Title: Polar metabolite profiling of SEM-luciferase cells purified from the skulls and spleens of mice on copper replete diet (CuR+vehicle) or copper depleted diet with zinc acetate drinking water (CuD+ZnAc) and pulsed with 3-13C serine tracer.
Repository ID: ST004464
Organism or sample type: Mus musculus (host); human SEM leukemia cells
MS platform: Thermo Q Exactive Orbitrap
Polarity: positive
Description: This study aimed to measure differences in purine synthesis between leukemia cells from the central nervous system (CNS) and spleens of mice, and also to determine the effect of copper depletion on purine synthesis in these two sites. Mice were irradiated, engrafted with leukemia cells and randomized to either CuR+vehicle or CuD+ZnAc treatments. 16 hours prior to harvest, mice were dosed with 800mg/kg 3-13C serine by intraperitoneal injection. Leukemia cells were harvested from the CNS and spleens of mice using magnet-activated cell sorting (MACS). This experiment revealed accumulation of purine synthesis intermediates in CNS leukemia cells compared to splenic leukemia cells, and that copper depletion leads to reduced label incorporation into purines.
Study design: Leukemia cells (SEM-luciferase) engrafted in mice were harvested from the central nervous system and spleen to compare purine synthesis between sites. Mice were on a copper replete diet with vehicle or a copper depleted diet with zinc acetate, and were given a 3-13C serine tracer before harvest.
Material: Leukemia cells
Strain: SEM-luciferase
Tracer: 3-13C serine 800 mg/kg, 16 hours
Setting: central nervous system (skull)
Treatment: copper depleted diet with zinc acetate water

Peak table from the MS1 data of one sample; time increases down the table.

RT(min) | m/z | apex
10.64 | 242.170 | 1.2e5
10.64 | 350.092 | 1.2e5
10.66 | 135.030 | 1.6e5
10.66 | 87.091 | 1.5e5
10.66 | 350.057 | 1.1e5
10.68 | 505.054 | 7.8e5
10.68 | 195.976 | 5.0e5
10.68 | 176.037 | 4.9e5
10.68 | 746.065 | 4.3e5
10.68 | 887.307 | 4.3e5
10.68 | 442.939 | 3.5e5
10.68 | 178.950 | 3.2e5
10.68 | 248.071 | 3.0e5
10.68 | 104.110 | 2.9e5
10.68 | 274.006 | 1.5e5
10.68 | 367.055 | 1.4e5
10.68 | 621.405 | 1.2e5
10.70 | 134.044 | 1.2e6
10.70 | 303.036 | 6.5e5
10.70 | 243.020 | 5.3e5
10.70 | 401.999 | 2.2e5
10.70 | 219.974 | 2.1e5
10.70 | 708.222 | 1.8e5
10.70 | 150.112 | 1.5e5
10.70 | 88.039 | 1.3e5
10.70 | 135.080 | 1.2e5
10.72 | 870.279 | 3.9e5
10.72 | 184.065 | 3.1e5
10.72 | 448.947 | 2.6e5
10.72 | 159.039 | 2.5e5
10.72 | 142.086 | 1.8e5
10.72 | 156.101 | 1.3e5
10.72 | 790.591 | 1.2e5
10.72 | 130.086 | 1.1e5
10.72 | 141.065 | 1.1e5
10.72 | 665.431 | 1.1e5
10.72 | 188.127 | 1.1e5
10.74 | 538.049 | 4.3e5
10.74 | 892.261 | 1.8e5
10.74 | 472.100 | 1.7e5
